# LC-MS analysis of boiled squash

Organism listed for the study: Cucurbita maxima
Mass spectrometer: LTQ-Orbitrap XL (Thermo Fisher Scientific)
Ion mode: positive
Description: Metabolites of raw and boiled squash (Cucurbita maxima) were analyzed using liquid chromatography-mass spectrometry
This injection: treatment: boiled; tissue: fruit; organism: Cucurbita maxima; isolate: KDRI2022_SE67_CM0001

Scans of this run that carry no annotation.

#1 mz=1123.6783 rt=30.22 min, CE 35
strong (>30%): 1065.6173
medium (5-30%): 1105.5956 994.5649
weak (<5%): 1037.5824

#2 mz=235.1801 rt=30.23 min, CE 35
strong (>30%): 86.0172
medium (5-30%): 87.0570

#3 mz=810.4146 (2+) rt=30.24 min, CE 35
strong (>30%): 736.5558 680.5408
medium (5-30%): 1222.5371 1221.5126 1165.4913 1164.4456 1065.4561 793.1808 788.1172 737.4798 723.1160 722.3550 679.7943 666.6115 665.9382
weak (<5%): 1166.5276 727.6967

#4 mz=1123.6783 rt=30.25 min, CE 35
strong (>30%): 1065.6057
medium (5-30%): 1105.6033 994.5800
weak (<5%): 1037.6035

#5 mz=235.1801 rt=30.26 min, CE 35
strong (>30%): 86.0569
weak (<5%): 87.0524

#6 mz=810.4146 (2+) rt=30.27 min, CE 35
strong (>30%): 1164.4424 737.0406 736.3328 680.5395 679.7977
medium (5-30%): 1222.5325 1221.5684 1166.5413 1165.4781 1066.4987 1065.4260 994.4639 793.9888 793.0759 788.0513 728.0434 723.0356 722.3918 666.0241 308.1524
weak (<5%): 788.8607 727.3436

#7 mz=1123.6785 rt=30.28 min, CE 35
strong (>30%): 1065.5660
medium (5-30%): 1105.5858 994.5518
weak (<5%): 1037.5962

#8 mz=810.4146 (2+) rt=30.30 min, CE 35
strong (>30%): 737.0806 736.4377 680.0156
medium (5-30%): 1222.5530 1221.5592 1165.5660 1164.4576 1066.4441 1065.3871 994.4081 793.3471 788.6181 787.8062 727.7559 722.6160 680.9910 666.1088
weak (<5%): 1166.5708 723.4452

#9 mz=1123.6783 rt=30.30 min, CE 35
strong (>30%): 1065.5957
medium (5-30%): 1105.6265 994.5398
weak (<5%): 1037.6063

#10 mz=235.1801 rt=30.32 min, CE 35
strong (>30%): 86.0138
medium (5-30%): 87.0585

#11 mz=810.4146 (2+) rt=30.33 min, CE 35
strong (>30%): 736.5648 680.4705
medium (5-30%): 1222.4794 1221.5002 1165.5005 1164.4041 1065.4160 793.3862 788.1243 737.3936 727.9135 722.6016 679.7945 666.0732
weak (<5%): 1066.5385

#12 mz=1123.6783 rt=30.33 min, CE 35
strong (>30%): 1065.5732
medium (5-30%): 1105.5930 1064.9718 994.5262
weak (<5%): 1037.5863

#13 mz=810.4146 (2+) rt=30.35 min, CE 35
strong (>30%): 736.5141 680.0726
medium (5-30%): 1221.6066 1165.5186 1164.4963 1065.4832 994.4314 793.0687 788.5875 787.7990 737.4181 728.0056 723.0919 722.3188 680.9855 666.1392
weak (<5%): 1222.4843 1066.4546

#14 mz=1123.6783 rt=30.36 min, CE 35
strong (>30%): 1065.5835
medium (5-30%): 1105.6006 994.4713
weak (<5%): 1037.6191

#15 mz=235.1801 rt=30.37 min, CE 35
strong (>30%): 86.0552
medium (5-30%): 87.0193

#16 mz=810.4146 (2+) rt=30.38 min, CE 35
strong (>30%): 1164.4597 736.9960 736.3002 680.5309 679.7745
medium (5-30%): 1222.5187 1221.4976 1165.5469 1066.4126 1065.4862 994.3024 793.2759 788.7278 787.8735 727.8605 722.6718 666.5175 665.8102
weak (<5%): 1223.4875 308.2053

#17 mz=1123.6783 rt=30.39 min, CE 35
strong (>30%): 1065.5559
medium (5-30%): 1105.6046 994.5237
weak (<5%): 1037.6636

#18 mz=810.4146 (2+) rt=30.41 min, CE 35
strong (>30%): 1164.4734 736.9862 736.2963 680.5059 679.7688
medium (5-30%): 1222.5048 1221.5282 1165.5549 1066.5354 1065.3877 994.3286 794.1266 793.0531 788.5685 787.8320 728.0690 722.5866 666.4821 665.8000
weak (<5%): 1166.5884 727.3032 723.3977

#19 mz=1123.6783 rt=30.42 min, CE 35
strong (>30%): 1065.5573
medium (5-30%): 1105.5927 994.5046
weak (<5%): 1037.5563

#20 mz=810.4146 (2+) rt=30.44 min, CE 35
strong (>30%): 736.5886 680.5095 679.7714
medium (5-30%): 1222.5579 1221.5371 1165.5198 1164.4529 1065.3995 793.1905 788.6089 787.7535 737.4936 735.9271 727.9017 723.1356 722.3605 666.1047
weak (<5%): 1066.3770 793.9429

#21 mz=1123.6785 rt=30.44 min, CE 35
strong (>30%): 1065.5840
medium (5-30%): 1105.5681 994.5188
weak (<5%): 1037.5869

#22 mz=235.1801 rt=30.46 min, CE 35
strong (>30%): 86.0129
medium (5-30%): 87.1276

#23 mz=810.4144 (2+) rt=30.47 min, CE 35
strong (>30%): 736.5330 680.0561
medium (5-30%): 1222.4283 1221.5334 1165.5249 1164.4949 1065.4241 793.1039 788.4717 787.8438 737.4897 722.6189 681.0584 666.0552
weak (<5%): 1166.5713 1066.4708 994.4146 793.8784

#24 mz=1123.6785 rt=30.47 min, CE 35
strong (>30%): 1065.5437
medium (5-30%): 1105.6445 994.5841
weak (<5%): 1037.6487

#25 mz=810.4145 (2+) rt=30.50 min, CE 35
strong (>30%): 1164.4930 737.0170 736.3305 680.6517 679.8458
medium (5-30%): 1222.5032 1221.5244 1166.5267 1165.4788 1066.4530 1065.3718 994.3713 793.1808 788.6558 787.8246 727.6050 722.6089 666.5013 665.8470
weak (<5%): 793.7991 728.5496 308.2171

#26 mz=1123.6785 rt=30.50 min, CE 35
strong (>30%): 1065.5957
medium (5-30%): 1105.5762 994.5459
weak (<5%): 1037.5901

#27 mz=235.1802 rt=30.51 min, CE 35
strong (>30%): 85.9765
medium (5-30%): 87.0151

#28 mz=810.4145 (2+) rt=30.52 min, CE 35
strong (>30%): 737.0139 736.3786 680.5462 679.8310
medium (5-30%): 1222.5571 1221.4962 1166.5229 1165.4460 1164.4463 1066.4247 1065.4901 994.3752 793.9828 793.0921 788.4437 787.7479 727.7298 723.1350 722.3664 666.4730 665.8542
weak (<5%): 308.1864

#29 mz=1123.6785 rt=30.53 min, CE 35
strong (>30%): 1065.6067
medium (5-30%): 1105.6067 994.5166
weak (<5%): 1037.5867

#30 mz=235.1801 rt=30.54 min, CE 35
strong (>30%): 85.9986
medium (5-30%): 87.1214

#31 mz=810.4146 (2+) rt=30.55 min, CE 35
strong (>30%): 737.1038 736.4130 680.5445 679.8434
medium (5-30%): 1222.5425 1221.5117 1165.4429 1164.4824 1066.4146 1065.4351 994.3586 793.6022 788.0714 727.7363 723.1393 722.4413 666.0150

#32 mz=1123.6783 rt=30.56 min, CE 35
strong (>30%): 1065.5797
medium (5-30%): 1105.6165 994.5673
weak (<5%): 1095.6550 1037.5851

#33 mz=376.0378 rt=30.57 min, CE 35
strong (>30%): 307.9737
weak (<5%): 308.9299

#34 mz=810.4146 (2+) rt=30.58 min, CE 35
strong (>30%): 736.5616 680.4985 679.7976
medium (5-30%): 1221.5251 1165.4886 1164.4536 1065.3975 788.5831 787.9488 737.4704 722.9950 722.3317 666.0756
weak (<5%): 1222.5164 1066.3457 793.4302

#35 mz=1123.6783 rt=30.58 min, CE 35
strong (>30%): 1065.5588
medium (5-30%): 1105.5515 994.5055

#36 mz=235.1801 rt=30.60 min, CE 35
strong (>30%): 86.0361
medium (5-30%): 87.0979

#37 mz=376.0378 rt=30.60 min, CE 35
strong (>30%): 307.9662
weak (<5%): 309.0192

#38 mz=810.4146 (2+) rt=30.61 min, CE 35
strong (>30%): 736.7757 680.0496
medium (5-30%): 1221.4420 1165.5178 1164.4758 1065.4177 793.0901 788.6157 787.8247 735.9286 723.0882 722.3281 681.0809 666.0224
weak (<5%): 1066.4135 994.3196 727.7554

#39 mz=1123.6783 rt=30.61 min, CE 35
strong (>30%): 1065.5735
medium (5-30%): 1105.6100 994.6133
weak (<5%): 1037.6040

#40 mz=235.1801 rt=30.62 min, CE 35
strong (>30%): 86.0217
medium (5-30%): 87.0115

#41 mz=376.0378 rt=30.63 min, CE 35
strong (>30%): 307.9413
medium (5-30%): 308.9902

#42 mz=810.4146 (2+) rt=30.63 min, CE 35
strong (>30%): 736.6013 680.5212 679.7978
medium (5-30%): 1222.5017 1221.4336 1165.4741 1164.4954 1065.4076 793.5847 788.5047 787.7813 737.4742 727.8986 722.6265 666.5133 665.8591
weak (<5%): 1066.5389

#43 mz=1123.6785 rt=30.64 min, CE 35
strong (>30%): 1065.5703
medium (5-30%): 1105.6504 994.5117
weak (<5%): 1037.6079

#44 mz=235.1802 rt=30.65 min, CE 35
strong (>30%): 86.0563
weak (<5%): 87.0050

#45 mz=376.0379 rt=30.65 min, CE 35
strong (>30%): 307.9564
weak (<5%): 308.9065

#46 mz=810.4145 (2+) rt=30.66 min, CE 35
strong (>30%): 1164.4766 737.0399 736.3382 679.9902
medium (5-30%): 1222.5118 1221.5613 1165.5537 1066.4253 1065.3943 994.3804 794.0825 793.2162 788.6066 787.7877 727.9550 722.6700 680.9691 666.1044
weak (<5%): 1166.4777 456.2927 308.2050

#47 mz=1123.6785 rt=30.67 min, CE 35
strong (>30%): 1065.5752
medium (5-30%): 1105.6096 994.5099
weak (<5%): 1037.5691

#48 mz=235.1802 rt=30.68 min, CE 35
strong (>30%): 86.0025
medium (5-30%): 87.0257

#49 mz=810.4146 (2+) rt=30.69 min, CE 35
strong (>30%): 736.5316 679.8801
medium (5-30%): 1222.5371 1221.5269 1165.5029 1164.4514 1065.4282 793.6745 788.5027 787.8166 737.4384 727.6285 723.0547 722.3723 680.5633 666.0296
weak (<5%): 1066.4246 994.3555

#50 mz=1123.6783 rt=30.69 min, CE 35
strong (>30%): 1065.5850
medium (5-30%): 1105.5942 994.5863
weak (<5%): 1037.6261

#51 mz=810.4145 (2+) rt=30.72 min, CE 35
strong (>30%): 736.5360 679.9788
medium (5-30%): 1222.5708 1221.4957 1165.4895 1164.4591 1065.4436 793.1561 788.6099 787.9093 737.4340 722.7834 680.9904 665.9940
weak (<5%): 1066.3883 727.6229

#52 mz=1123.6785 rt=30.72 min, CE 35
strong (>30%): 1065.5540
medium (5-30%): 1105.6062 994.5457
weak (<5%): 1037.5731

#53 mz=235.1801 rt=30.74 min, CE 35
strong (>30%): 86.0646
medium (5-30%): 87.0295

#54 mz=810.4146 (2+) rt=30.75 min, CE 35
strong (>30%): 1164.4915 737.0459 736.3875 680.5423 679.7491
medium (5-30%): 1222.5300 1221.5200 1165.5149 1066.3895 1065.4059 994.4304 793.2338 788.8586 787.9814 735.7516 728.1490 722.6631 666.6070 665.8575
weak (<5%): 1166.5574 995.4932 308.2894

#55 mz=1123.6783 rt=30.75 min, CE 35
strong (>30%): 1065.5623
medium (5-30%): 1105.6226 994.5781
weak (<5%): 1037.6199

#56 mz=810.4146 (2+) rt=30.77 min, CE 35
strong (>30%): 1164.4390 737.0453 736.3355 680.0419
medium (5-30%): 1222.5491 1221.4504 1166.4722 1165.4951 1066.4597 1065.4674 994.3560 793.5797 789.0469 788.0233 727.6628 723.0723 722.4018 681.0050 666.5060 665.7925
weak (<5%): 792.7923 308.1783

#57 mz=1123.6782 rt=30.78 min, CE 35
strong (>30%): 1065.5614
medium (5-30%): 1105.5636 994.5679
weak (<5%): 1037.6038

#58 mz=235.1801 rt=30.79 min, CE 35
strong (>30%): 86.0410
medium (5-30%): 87.0632

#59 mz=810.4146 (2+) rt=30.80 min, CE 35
strong (>30%): 1164.4794 737.0614 736.3102 680.5355 679.7912
medium (5-30%): 1222.5327 1221.5093 1165.4723 1066.4692 1065.3958 994.4072 793.3130 788.3647 787.7180 728.0327 722.5879 666.6677 665.8174
weak (<5%): 1166.4822 794.0099 789.1298

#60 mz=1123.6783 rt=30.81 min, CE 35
strong (>30%): 1065.5608
medium (5-30%): 1105.6360 994.6119
